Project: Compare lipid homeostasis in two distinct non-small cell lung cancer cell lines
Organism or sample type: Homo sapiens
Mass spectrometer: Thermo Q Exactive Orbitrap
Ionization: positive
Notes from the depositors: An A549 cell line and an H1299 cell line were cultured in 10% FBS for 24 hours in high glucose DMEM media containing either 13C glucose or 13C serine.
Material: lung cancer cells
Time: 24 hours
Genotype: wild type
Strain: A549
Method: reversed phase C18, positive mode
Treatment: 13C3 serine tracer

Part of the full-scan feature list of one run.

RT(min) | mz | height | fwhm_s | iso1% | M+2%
9.70 | 256.2269 | 2.8e5 | 5 | - | -
9.70 | 436.3391 | 2.5e5 | 6 | - | -
9.73 | 788.5254 | 7.2e5 | 5 | 47 | -
9.75 | 1027.6532 | 5.0e5 | 6 | 50 | 19
9.75 | 367.3179 | 3.8e5 | 5 | 29 | -
9.75 | 319.2628 | 3.6e5 | 5 | 20 | -
9.75 | 580.4336 | 2.7e5 | 6 | 27 | -
9.75 | 568.5299 | 2.7e5 | 6 | 34 | -
9.75 | 722.5331 | 2.7e5 | 5 | 57 | -
9.75 | 341.2446 | 2.5e5 | 4 | - | -
9.75 | 1049.6348 | 2.0e5 | 6 | 51 | -
9.78 | 700.8851 | 1.6e6 | 6 | 79 | -
9.78 | 711.8759 | 1.1e6 | 6 | 79 | -
9.78 | 680.8876 | 1.0e6 | 5 | 69 | -
9.78 | 669.8979 | 7.5e5 | 6 | 75 | -
9.78 | 689.8941 | 7.4e5 | 5 | 66 | -
9.78 | 274.0918 | 6.3e5 | 10 | - | -
9.78 | 1065.7048 | 4.8e5 | 7 | 66 | 50
9.78 | 1135.7103 | 3.3e5 | 8 | 76 | 67
9.78 | 740.8553 | 3.3e5 | 6 | 82 | -
9.79 | 508.4567 | 1.8e6 | 6 | 31 | -
9.79 | 1378.7827 | 1.5e6 | 5 | 84 | 60
9.79 | 1356.8011 | 1.4e6 | 5 | 81 | 62
9.79 | 678.9032 | 1.2e6 | 5 | 75 | -
9.79 | 491.4304 | 4.5e5 | 6 | - | -
9.79 | 292.1023 | 4.4e5 | 9 | - | -
9.79 | 1047.6940 | 4.0e5 | 6 | 63 | 51
9.79 | 682.5617 | 3.1e5 | 9 | 48 | -
9.79 | 700.5717 | 2.3e5 | 8 | - | -
9.79 | 423.3222 | 2.2e5 | 5 | - | -
9.79 | 204.0865 | 2.0e5 | 6 | - | -
9.81 | 867.5169 | 2.8e6 | 6 | 55 | 15
9.81 | 884.5436 | 2.7e6 | 6 | 60 | 16
9.81 | 911.4807 | 2.3e6 | 7 | 50 | 16
9.81 | 595.2805 | 9.2e5 | 4 | 29 | -
9.81 | 849.5066 | 8.8e5 | 11 | 56 | -
9.81 | 969.4395 | 4.3e5 | 8 | 52 | 38
9.81 | 600.2360 | 3.4e5 | 5 | - | -
9.81 | 1031.4328 | 2.1e5 | 5 | 60 | -
9.81 | 996.4583 | 2.0e5 | 5 | 45 | -
9.82 | 571.3962 | 6.0e5 | 5 | 34 | -
9.82 | 425.2655 | 2.3e5 | 11 | - | -
9.84 | 1153.7210 | 5.6e5 | 9 | 62 | 55
9.84 | 771.5260 | 5.3e5 | 5 | 36 | -
9.84 | 841.4992 | 3.2e5 | 10 | 38 | -
9.84 | 520.5082 | 3.0e5 | 10 | 45 | -
9.85 | 758.4938 | 2.8e6 | 5 | 42 | 13
9.85 | 749.5437 | 1.4e6 | 6 | 38 | 12
9.85 | 334.3075 | 7.8e5 | 5 | 20 | -
9.85 | 862.6250 | 6.5e5 | 6 | 57 | 50
9.85 | 865.6431 | 6.2e5 | 6 | 48 | -
9.85 | 1175.7031 | 4.8e5 | 6 | 66 | 51
9.85 | 579.3490 | 4.4e5 | 4 | 69 | -
9.85 | 844.6138 | 3.1e5 | 10 | 54 | 54
9.85 | 1200.7028 | 2.7e5 | 6 | 53 | -
9.85 | 606.4488 | 2.7e5 | 8 | 33 | -
9.85 | 847.6319 | 2.5e5 | 6 | 56 | -
9.85 | 337.2735 | 2.5e5 | 12 | - | -
9.85 | 1197.6835 | 2.2e5 | 5 | 53 | -
9.85 | 523.5275 | 2.0e5 | 6 | - | -
9.85 | 865.4978 | 2.0e5 | 14 | 70 | -
9.87 | 365.3197 | 8.5e5 | 6 | 34 | -
9.87 | 1156.7379 | 5.9e5 | 5 | 63 | 23
9.87 | 1178.7201 | 5.8e5 | 5 | 59 | 24
9.87 | 437.4348 | 5.7e5 | 6 | 31 | -
9.87 | 580.8579 | 5.0e5 | 6 | 64 | -
9.88 | 523.2991 | 7.1e5 | 8 | 42 | 13
9.89 | 449.3594 | 4.4e5 | 8 | 25 | -
9.89 | 545.2805 | 3.4e5 | 9 | 51 | -
9.91 | 855.5421 | 4.8e5 | 20 | - | -
9.92 | 447.4037 | 8.9e5 | 6 | 31 | -
9.92 | 776.2316 | 8.5e5 | 6 | 66 | 54
9.92 | 464.4304 | 7.0e5 | 6 | 26 | -
9.92 | 647.5115 | 5.7e5 | 6 | 42 | -
9.92 | 669.4933 | 2.2e5 | 4 | - | -
9.94 | 697.4582 | 2.8e5 | 5 | - | -
9.95 | 501.3208 | 4.8e5 | 4 | 23 | -
9.95 | 490.3158 | 3.8e5 | 7 | - | -
9.95 | 441.2629 | 3.6e5 | 5 | - | -
9.95 | 429.3715 | 3.3e5 | 4 | - | -
9.97 | 473.2895 | 2.3e6 | 7 | 31 | 6
9.97 | 495.2713 | 1.5e6 | 7 | 39 | 14
9.97 | 455.2784 | 1.4e6 | 6 | 35 | -
9.97 | 254.2474 | 6.4e5 | 5 | - | -
9.97 | 483.3087 | 4.7e5 | 5 | 32 | -
9.97 | 478.3672 | 4.3e5 | 7 | 43 | -
9.97 | 459.2737 | 2.7e5 | 6 | - | -
9.97 | 409.3278 | 2.2e5 | 7 | - | -
9.97 | 814.5553 | 2.0e5 | 20 | 70 | -
9.98 | 442.3259 | 1.9e6 | 5 | 23 | -
9.98 | 376.2968 | 1.6e6 | 6 | 26 | -
9.98 | 697.6571 | 9.4e5 | 4 | 55 | -
9.98 | 282.2785 | 8.9e5 | 6 | 19 | -
9.98 | 268.2629 | 8.0e5 | 5 | - | -
9.98 | 296.2944 | 5.6e5 | 6 | - | -
9.98 | 240.2317 | 5.0e5 | 5 | - | -
9.98 | 679.9105 | 4.2e5 | 5 | 65 | -
9.98 | 436.3092 | 3.5e5 | 5 | 45 | -
9.98 | 701.8922 | 3.4e5 | 6 | 62 | -
9.98 | 418.2815 | 3.3e5 | 5 | - | -
9.98 | 518.3124 | 2.4e5 | 4 | - | -
9.98 | 226.2161 | 2.4e5 | 5 | - | -
9.98 | 459.3242 | 2.2e5 | 3 | - | -
9.98 | 690.9008 | 2.0e5 | 7 | 85 | -
9.98 | 458.3210 | 2.0e5 | 5 | - | -
9.98 | 331.2479 | 2.0e5 | 25 | - | -
10.00 | 385.3457 | 2.3e6 | 6 | 33 | -
10.00 | 268.9981 | 7.8e5 | 150 | - | -
10.00 | 1358.8137 | 5.1e5 | 5 | 104 | 76
10.00 | 1380.7958 | 4.0e5 | 5 | 73 | 67
10.00 | 402.3716 | 4.0e5 | 3 | - | -
10.00 | 748.5481 | 3.8e5 | 14 | - | -
10.00 | 712.8830 | 3.1e5 | 5 | 70 | -
10.00 | 212.2005 | 2.2e5 | 4 | - | -
10.00 | 464.3077 | 2.1e5 | 6 | - | -
10.01 | 367.3350 | 1.1e6 | 6 | 29 | -
10.01 | 600.5194 | 3.5e5 | 297 | - | -
10.01 | 702.8950 | 2.9e5 | 4 | - | -
10.02 | 784.5090 | 1.2e6 | 6 | 48 | 12
10.02 | 621.3093 | 1.1e6 | 5 | 38 | -
10.02 | 650.4742 | 5.1e5 | 6 | 47 | -
10.02 | 384.3250 | 4.8e5 | 9 | - | -
10.02 | 643.2912 | 2.7e5 | 4 | - | -
10.02 | 793.5717 | 2.0e5 | 43 | - | -
10.04 | 368.4242 | 8.2e5 | 23 | 37 | -
10.04 | 822.5020 | 4.2e5 | 5 | 46 | -
10.04 | 750.5626 | 2.2e5 | 5 | 53 | -
10.05 | 313.2731 | 8.9e5 | 7 | 17 | -
10.05 | 752.5064 | 6.4e5 | 8 | 42 | -
10.05 | 357.3177 | 6.2e5 | 134 | 23 | -
10.05 | 817.4987 | 5.5e5 | 6 | 47 | -
10.05 | 876.5213 | 2.4e5 | 7 | 54 | -
10.05 | 812.5418 | 2.1e5 | 9 | - | -
10.07 | 854.5385 | 9.5e5 | 19 | - | -
10.07 | 397.3103 | 7.1e5 | 85 | - | -
10.07 | 403.3772 | 4.3e5 | 6 | 37 | -
10.07 | 795.5157 | 2.9e5 | 6 | 37 | -
10.07 | 420.4039 | 2.9e5 | 5 | - | -
10.07 | 425.3588 | 2.5e5 | 6 | - | -
10.08 | 606.1687 | 2.7e6 | 5 | 23 | 13
10.08 | 672.1982 | 1.4e6 | 5 | 26 | -
10.08 | 568.2132 | 4.2e5 | 4 | - | -
10.08 | 839.4799 | 2.9e5 | 7 | 47 | -
10.10 | 597.4869 | 3.7e5 | 6 | 40 | -
10.10 | 720.4808 | 2.4e5 | 5 | 40 | -
10.10 | 340.0039 | 2.2e5 | 4 | - | -
10.11 | 891.5141 | 1.7e6 | 5 | 49 | -
10.11 | 869.5319 | 8.8e5 | 5 | 58 | -
10.11 | 886.5589 | 8.5e5 | 5 | 57 | -
10.11 | 851.5221 | 3.3e5 | 10 | 62 | -
10.13 | 387.2888 | 1.7e6 | 6 | 26 | -
10.13 | 673.5274 | 1.7e6 | 6 | 42 | 12
10.13 | 913.4964 | 7.9e5 | 6 | 52 | -
10.13 | 695.5092 | 5.7e5 | 6 | 37 | -
10.14 | 1170.7562 | 2.3e5 | 5 | - | -
10.15 | 746.5170 | 1.2e6 | 11 | 46 | -
10.15 | 254.2839 | 2.2e5 | 5 | - | -
10.15 | 879.6593 | 2.0e5 | 5 | - | -
10.15 | 587.8664 | 2.0e5 | 5 | 74 | -
10.17 | 724.5357 | 8.2e5 | 13 | 46 | 12
10.17 | 792.5743 | 2.4e5 | 14 | - | -
10.20 | 843.5147 | 2.6e6 | 7 | 52 | 16
10.20 | 821.5328 | 1.3e6 | 6 | 48 | 15
10.20 | 865.4967 | 1.1e6 | 6 | 49 | -
10.20 | 838.5593 | 8.2e5 | 6 | 53 | 21
10.20 | 803.5219 | 4.5e5 | 10 | 65 | -
10.20 | 609.2761 | 4.1e5 | 5 | 22 | -
10.20 | 934.6406 | 2.5e5 | 6 | 69 | -
10.20 | 923.4556 | 2.5e5 | 7 | 53 | -
10.21 | 399.3464 | 1.3e6 | 17 | 29 | -
10.21 | 421.3290 | 9.4e5 | 17 | 26 | -
10.21 | 831.4990 | 5.7e5 | 9 | 45 | 26
10.21 | 381.3332 | 2.6e5 | 7 | - | -
10.21 | 359.3515 | 2.5e5 | 5 | - | -
10.21 | 573.4887 | 2.5e5 | 20 | 47 | -
10.23 | 776.5798 | 2.3e6 | 6 | 44 | 13
10.23 | 549.4874 | 1.6e6 | 11 | - | -
10.23 | 566.4541 | 1.2e6 | 5 | 31 | -
10.23 | 798.5624 | 7.5e5 | 14 | 52 | -
10.23 | 588.4359 | 3.4e5 | 6 | 36 | -
10.23 | 293.1743 | 3.1e5 | 22 | - | -
10.23 | 853.4817 | 2.2e5 | 9 | 36 | -
10.24 | 522.3915 | 3.6e5 | 6 | 32 | -
10.26 | 760.5562 | 3.5e5 | 6 | 44 | -
10.26 | 802.5952 | 3.1e5 | 11 | 41 | -
10.26 | 880.5534 | 2.5e5 | 24 | 50 | -
10.26 | 611.5034 | 2.5e5 | 7 | - | -
10.27 | 893.5297 | 4.2e5 | 6 | 49 | -
10.27 | 389.3045 | 3.3e5 | 7 | - | -
10.27 | 871.5475 | 2.8e5 | 5 | 41 | -
10.27 | 888.5744 | 2.0e5 | 6 | 53 | -
10.29 | 661.5275 | 9.5e5 | 6 | 39 | -
10.29 | 676.4910 | 6.6e5 | 11 | 45 | -
10.29 | 550.4908 | 6.2e5 | 11 | - | -
10.29 | 388.3545 | 5.4e5 | 6 | 29 | -
10.29 | 719.5697 | 5.3e5 | 7 | 47 | 22
10.29 | 778.5234 | 3.2e5 | 30 | - | -
10.29 | 683.5092 | 2.8e5 | 5 | 43 | -
10.30 | 1067.6843 | 2.0e6 | 7 | 57 | 20
10.30 | 1089.6663 | 6.0e5 | 6 | 60 | 32
10.30 | 774.5646 | 5.0e5 | 16 | 49 | -
10.30 | 1111.6478 | 2.5e5 | 7 | 59 | -
10.31 | 457.2707 | 2.2e5 | 19 | - | -
10.33 | 722.5088 | 3.0e5 | 5 | 50 | -
10.33 | 691.5372 | 2.1e5 | 4 | - | -
10.33 | 958.5342 | 2.0e5 | 22 | - | -
10.34 | 878.5367 | 2.1e5 | 21 | 55 | -
10.36 | 869.5254 | 3.3e5 | 12 | - | -
10.36 | 880.5019 | 2.9e5 | 10 | - | -
10.36 | 714.9006 | 2.2e5 | 4 | 69 | -
10.37 | 425.3385 | 5.2e5 | 6 | 38 | -
10.37 | 835.5327 | 4.6e5 | 10 | 53 | -
10.37 | 1384.8320 | 2.8e5 | 4 | 78 | 57
10.37 | 1406.8135 | 2.2e5 | 5 | 81 | 60
10.39 | 421.2842 | 8.4e5 | 6 | 33 | -
10.39 | 712.5325 | 8.2e5 | 5 | 34 | -
10.39 | 786.5720 | 5.1e5 | 5 | 46 | -
10.39 | 927.4973 | 4.4e5 | 6 | 51 | -
10.39 | 900.5592 | 2.9e5 | 5 | - | -
10.39 | 664.4920 | 2.9e5 | 6 | 40 | -
10.39 | 352.3568 | 2.8e5 | 5 | - | -
10.39 | 791.5272 | 2.6e5 | 7 | 78 | -
10.39 | 690.5501 | 2.3e5 | 5 | - | -
10.39 | 692.9189 | 2.3e5 | 4 | 86 | -
10.40 | 623.5028 | 2.8e6 | 6 | 47 | 12
10.40 | 857.5149 | 1.7e6 | 10 | 45 | -
10.40 | 905.5127 | 1.4e6 | 7 | 55 | -
10.40 | 766.5214 | 3.3e5 | 6 | 52 | -
10.40 | 528.4982 | 2.1e5 | 5 | - | -
10.42 | 1206.7528 | 2.0e6 | 6 | 68 | 28
10.42 | 1184.7709 | 1.8e6 | 7 | 69 | 28
10.42 | 750.5637 | 1.8e6 | 6 | 41 | 13
10.42 | 876.5596 | 1.2e6 | 6 | 51 | -
10.42 | 274.0917 | 1.1e6 | 5 | 13 | -
10.42 | 875.6640 | 1.0e6 | 4 | 57 | 18
10.42 | 639.4952 | 8.4e5 | 7 | 44 | -
10.42 | 603.8793 | 7.1e5 | 5 | 62 | -
10.42 | 313.2731 | 6.1e5 | 10 | 21 | -
10.42 | 772.5466 | 6.1e5 | 5 | 42 | -
10.42 | 879.4972 | 5.9e5 | 10 | - | -
10.42 | 731.6219 | 5.9e5 | 7 | 60 | -
10.42 | 1228.7343 | 5.4e5 | 6 | 66 | 38
10.42 | 292.1022 | 4.8e5 | 6 | - | -
10.42 | 589.3741 | 3.0e5 | 50 | 43 | -
10.42 | 863.6199 | 2.6e5 | 4 | - | -
10.43 | 594.8741 | 1.9e6 | 5 | 66 | -
10.43 | 551.5584 | 9.6e5 | 6 | 35 | -
10.43 | 614.8696 | 7.3e5 | 5 | 66 | -
10.43 | 961.4552 | 5.7e5 | 5 | 63 | 50
10.43 | 713.6109 | 5.1e5 | 7 | 51 | -
10.43 | 1166.7601 | 4.6e5 | 6 | 44 | -
10.43 | 665.5686 | 3.8e5 | 54 | - | -
10.43 | 897.4834 | 3.1e5 | 5 | 63 | -
10.43 | 569.5690 | 2.8e5 | 5 | - | -
10.43 | 771.5125 | 2.6e5 | 8 | - | -
10.43 | 275.1638 | 2.4e5 | 24 | - | -
10.43 | 699.5437 | 2.3e5 | 14 | - | -
10.45 | 599.2554 | 8.6e5 | 4 | 22 | -
10.45 | 604.2105 | 3.6e5 | 4 | - | -
10.45 | 439.3541 | 2.8e5 | 4 | 46 | -
10.45 | 735.4992 | 2.5e5 | 17 | - | -
10.45 | 463.3769 | 2.5e5 | 9 | - | -
10.45 | 1019.4133 | 2.4e5 | 5 | - | -
10.45 | 403.1933 | 2.0e5 | 115 | - | -
10.46 | 737.5060 | 1.0e6 | 20 | 46 | -
10.46 | 759.4874 | 3.6e5 | 20 | 49 | -
10.46 | 381.0788 | 2.4e5 | 44 | - | -
10.47 | 850.2509 | 8.3e5 | 5 | 70 | 57
10.47 | 387.2887 | 6.7e5 | 10 | - | -
10.47 | 636.4954 | 5.6e5 | 6 | 33 | -
10.47 | 852.5594 | 4.4e5 | 5 | 47 | -
10.49 | 687.5425 | 8.2e5 | 7 | 43 | -
10.49 | 563.5024 | 5.7e5 | 11 | - | -
10.49 | 587.5027 | 3.7e5 | 7 | 50 | -
10.49 | 445.3667 | 2.6e5 | 10 | - | -
10.50 | 953.5118 | 4.8e5 | 5 | 51 | -
10.50 | 709.5245 | 3.3e5 | 6 | - | -
10.50 | 371.2941 | 3.0e5 | 5 | - | -
10.52 | 717.5515 | 1.9e6 | 5 | 43 | 10
10.52 | 366.1083 | 1.6e6 | 353 | - | -
10.52 | 987.4706 | 1.1e6 | 7 | 58 | 44
10.52 | 926.5751 | 5.3e5 | 6 | 42 | -
10.52 | 455.3124 | 3.4e5 | 13 | - | -
10.52 | 957.5309 | 3.4e5 | 23 | - | -
10.52 | 581.3079 | 3.1e5 | 5 | - | -
10.52 | 715.5837 | 3.0e5 | 4 | - | -
10.52 | 1072.4472 | 2.6e5 | 6 | - | -
10.52 | 737.4227 | 2.4e5 | 3 | - | -
10.52 | 681.4844 | 2.2e5 | 6 | - | -
10.52 | 479.3718 | 2.1e5 | 6 | - | -
10.52 | 1011.5154 | 2.0e5 | 3 | - | -
10.52 | 945.4846 | 2.0e5 | 4 | - | -
10.53 | 488.3938 | 1.6e6 | 6 | 28 | -
10.53 | 716.5659 | 1.3e6 | 5 | - | -
10.53 | 608.4642 | 1.0e6 | 6 | 42 | -
10.53 | 628.2667 | 9.6e5 | 5 | 28 | -
10.53 | 554.5135 | 8.8e5 | 5 | 33 | -
10.53 | 923.4984 | 7.2e5 | 7 | 49 | -
10.53 | 327.2523 | 7.1e5 | 6 | - | -
10.53 | 1351.3732 | 5.7e5 | 66 | 101 | -
10.53 | 493.3491 | 5.0e5 | 6 | 36 | -
10.53 | 1014.4894 | 4.5e5 | 6 | 54 | -
10.53 | 630.4456 | 3.4e5 | 5 | - | -
10.53 | 696.6719 | 3.2e5 | 6 | - | -
10.53 | 1027.4770 | 3.1e5 | 6 | 47 | -
10.53 | 1049.4644 | 2.9e5 | 7 | 56 | -
10.53 | 261.0875 | 2.7e5 | 49 | - | -
10.53 | 603.2929 | 2.2e5 | 4 | - | -
10.53 | 459.2194 | 2.0e5 | 69 | - | -
10.55 | 339.2886 | 2.4e6 | 8 | 22 | -
10.55 | 639.5810 | 2.1e6 | 7 | 49 | 16
10.55 | 716.6403 | 2.0e6 | 7 | 43 | 10
10.55 | 665.5108 | 8.8e5 | 9 | 67 | -
10.55 | 715.6449 | 3.2e5 | 5 | - | -
10.55 | 1045.4282 | 3.1e5 | 10 | 64 | 81
10.56 | 750.5637 | 1.4e6 | 6 | 49 | 14
10.56 | 786.5260 | 1.3e6 | 6 | - | -
10.56 | 797.5291 | 6.1e5 | 6 | 37 | -
10.56 | 777.5789 | 5.8e5 | 8 | 34 | -
10.56 | 433.3303 | 4.2e5 | 18 | - | -
10.56 | 804.6104 | 4.1e5 | 7 | 79 | -
10.56 | 425.3382 | 4.1e5 | 7 | 39 | -
10.56 | 826.5926 | 3.9e5 | 7 | - | -
10.56 | 564.5059 | 2.4e5 | 10 | - | -
10.56 | 773.5490 | 2.0e5 | 5 | - | -
10.56 | 819.5112 | 2.0e5 | 6 | - | -
10.58 | 413.3619 | 6.6e5 | 16 | - | -
10.58 | 798.5635 | 4.8e5 | 9 | - | -
10.58 | 435.3440 | 4.7e5 | 17 | - | -
10.58 | 1353.3713 | 4.6e5 | 77 | 78 | -
10.58 | 647.4216 | 2.6e5 | 7 | - | -
10.59 | 801.5513 | 2.4e6 | 6 | 51 | 15
10.59 | 570.5463 | 1.8e6 | 6 | 41 | -
10.59 | 806.5064 | 7.4e5 | 5 | 56 | 18
10.59 | 904.5471 | 7.3e5 | 14 | 49 | 21
10.59 | 845.5295 | 6.6e5 | 12 | 56 | -
10.59 | 843.5727 | 6.3e5 | 4 | 58 | -
10.59 | 697.5886 | 5.2e5 | 24 | - | -
10.59 | 219.1740 | 5.2e5 | 6 | - | -
10.59 | 823.5465 | 3.3e5 | 6 | - | -
10.59 | 1220.7679 | 3.1e5 | 4 | 59 | -
10.59 | 691.5084 | 3.0e5 | 16 | - | -
10.59 | 342.3076 | 2.5e5 | 14 | - | -
10.59 | 840.5723 | 2.3e5 | 10 | - | -
10.59 | 1186.7858 | 2.2e5 | 3 | - | -
10.59 | 601.8813 | 2.2e5 | 5 | - | -
10.59 | 576.3606 | 2.0e5 | 43 | - | -
10.60 | 634.4795 | 8.5e5 | 7 | 40 | -
10.60 | 385.2729 | 5.7e5 | 11 | - | -
10.60 | 1350.3722 | 4.3e5 | 61 | - | -
10.60 | 439.3409 | 4.0e5 | 6 | - | -
10.60 | 887.5857 | 3.9e5 | 3 | - | -
10.60 | 1198.7853 | 3.3e5 | 5 | 63 | -
10.60 | 822.4819 | 3.1e5 | 5 | - | -
10.60 | 656.4613 | 2.8e5 | 6 | - | -
10.60 | 862.5045 | 2.3e5 | 17 | 48 | -
10.60 | 641.4780 | 2.0e5 | 50 | - | -
10.62 | 589.5181 | 1.2e6 | 11 | 46 | -
10.62 | 840.5219 | 6.0e5 | 14 | 62 | 28
10.62 | 871.5319 | 4.3e5 | 10 | 47 | -
10.62 | 367.3351 | 2.9e5 | 16 | - | -
10.63 | 551.5028 | 1.3e6 | 6 | 42 | -
10.63 | 755.4835 | 9.6e5 | 5 | 41 | 42
10.63 | 779.5269 | 9.2e5 | 6 | - | -
10.63 | 690.5057 | 7.6e5 | 16 | - | -
10.63 | 833.5128 | 4.2e5 | 6 | 54 | -
10.63 | 713.4967 | 3.8e5 | 4 | 48 | -
10.63 | 878.5753 | 3.2e5 | 6 | 49 | -
10.63 | 663.5142 | 2.4e5 | 7 | - | -
10.66 | 511.3967 | 6.2e5 | 55 | - | -
10.66 | 637.5182 | 3.6e5 | 6 | - | -
10.66 | 737.4237 | 2.8e5 | 4 | - | -
10.68 | 362.3386 | 1.7e6 | 5 | 22 | -
10.68 | 697.5875 | 5.6e5 | 15 | - | -
10.68 | 790.5591 | 3.7e5 | 6 | 56 | -
10.68 | 477.3906 | 2.6e5 | 7 | - | -
10.68 | 479.3702 | 2.4e5 | 9 | - | -
10.68 | 755.5549 | 2.2e5 | 12 | - | -
10.68 | 762.5669 | 2.2e5 | 8 | - | -
10.69 | 895.5298 | 2.0e6 | 6 | 49 | -
10.69 | 873.5480 | 1.2e6 | 6 | 53 | -
10.69 | 917.5114 | 6.2e5 | 5 | 48 | -
10.69 | 890.5737 | 4.0e5 | 6 | 61 | -
10.69 | 439.3774 | 3.4e5 | 8 | - | -
10.69 | 760.5118 | 2.5e5 | 21 | - | -
10.69 | 912.5966 | 2.3e5 | 4 | - | -
10.69 | 881.5943 | 2.2e5 | 3 | - | -
10.71 | 758.4466 | 1.1e6 | 6 | 53 | 38
10.71 | 585.5233 | 9.9e5 | 5 | 42 | -
10.71 | 716.4619 | 6.7e5 | 6 | 36 | -
10.71 | 662.5114 | 4.5e5 | 12 | - | -
10.71 | 993.5503 | 2.4e5 | 3 | - | -
10.71 | 411.3260 | 2.2e5 | 51 | - | -
10.71 | 602.4870 | 2.1e5 | 17 | - | -
10.71 | 970.0073 | 2.0e5 | 6 | - | -
10.72 | 531.5467 | 1.9e6 | 5 | 31 | -
10.72 | 935.5925 | 1.8e6 | 6 | 53 | 42
10.72 | 893.6078 | 1.4e6 | 6 | 46 | 14
10.72 | 782.4922 | 1.1e6 | 8 | - | -
10.72 | 836.6353 | 8.1e5 | 5 | - | -
